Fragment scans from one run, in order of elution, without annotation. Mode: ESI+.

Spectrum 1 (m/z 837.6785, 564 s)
    Peak m/z     Relative
    184.0724         1000
    780.5989          147
    577.5161          138
    185.0776          116
    834.5907          114
    782.5593           94
    146.9803           84
    579.5309           73
    184.1135           70
    264.2748           69
    654.6152           66
    133.0894           63
    778.6078           62
    779.6278           62

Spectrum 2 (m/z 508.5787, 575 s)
    Peak m/z     Relative
    508.5817         1000
    283.1697          155
     85.0971          153
    414.2648          128
    422.4862          128
    377.0400          120
    243.2343          115
    284.1540          115
    148.0092          113
    417.3130          113
    248.9628          111
    506.5843          107
    429.3074          105
    225.8778          101

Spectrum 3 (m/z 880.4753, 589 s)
    Peak m/z     Relative
    305.9783         1000
    283.9969          302
    880.4767          296
    184.0748          278
    577.5116          231
    306.9832          207
    604.5364          202
    123.1195          173
    878.7012          167
    603.5285          164
    181.1397          160
    504.2112          160
    495.5580          156
    268.0010          144

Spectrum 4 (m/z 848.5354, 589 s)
    Peak m/z     Relative
    184.0733         1000
    780.5566          436
    781.5630          237
    722.4789          191
    792.6071          166
    185.0824          158
    146.9857          150
    791.5734          146
    597.4828          145
    113.1292          143
    789.6842          143
    591.5515          135
    782.5592          135
    283.9897          133

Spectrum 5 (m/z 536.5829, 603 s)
    Peak m/z     Relative
    536.5757         1000
    282.2834          344
    272.2653          206
    134.0156          190
    124.0834          187
    254.2892          184
    218.0863          181
    281.2916          175
    333.1886          172
    249.1610          169
    283.2776          163
    361.1735          153
    494.5258          150
    509.5741          150

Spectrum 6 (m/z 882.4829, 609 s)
    Peak m/z     Relative
    305.9801         1000
    880.4709          542
    283.0205          398
    603.5335          270
    627.5303          184
    882.4952          182
    758.5751          167
    209.0085          142
    125.0838          123
    307.9722          123
    613.4837          121
    283.3002          120
    325.9847          120
    155.0092          118

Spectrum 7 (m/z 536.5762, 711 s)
    Peak m/z     Relative
    536.5745         1000
    284.2899          163
    282.3134          147
    282.2788          105
    126.0994           85
    254.2883           80
    284.3259           76
    242.2396           71
    286.3042           67
    245.1472           62
    248.9936           62
    271.1467           62
    309.2671           61
    489.2228           61

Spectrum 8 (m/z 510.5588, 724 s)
    Peak m/z     Relative
    508.5796         1000
    510.5591          669
    282.3168          246
    254.2826          199
    162.0491          195
    176.0642          179
    166.9801          145
    283.2693          141
     83.0826          135
    256.3054          132
    250.7753          126
    286.9952          126
    287.1650          120
    132.0736          117

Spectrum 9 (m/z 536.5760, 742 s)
    Peak m/z     Relative
    536.5780         1000
    282.2763          231
    534.6432          145
    254.2888          120
    492.5441          114
    284.2911          113
    299.2986          109
    176.0629           93
    212.1061           86
    264.2584           86
    228.8720           81
    267.1715           79
    478.5365           78
    134.0197           76

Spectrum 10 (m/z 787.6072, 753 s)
    Peak m/z     Relative
    184.0720         1000
    185.0737          286
    787.6176          199
    649.5195          137
    784.5800          104
    124.9957           97
    515.0397           93
    186.0825           87
    379.9174           87
    227.1303           82
    748.5511           82
    325.7120           81
    386.2084           81
    518.9766           79

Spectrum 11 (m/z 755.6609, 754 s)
    Peak m/z     Relative
    184.0738         1000
    164.0115          237
     86.0921          207
     69.9454          167
    218.9199          167
    479.3725          156
    185.0715          122
    697.9853          120
    120.9649          119
    525.8873          117
    715.0090          115
    755.6655          115
    717.0143          113
    194.0212          107

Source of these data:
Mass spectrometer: maXis
Preparation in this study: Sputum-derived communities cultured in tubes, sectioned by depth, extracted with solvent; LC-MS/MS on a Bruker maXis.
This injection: run type: standard
Study: 3D WinCF Tubes
Tags: cystic fibrosis
MassIVE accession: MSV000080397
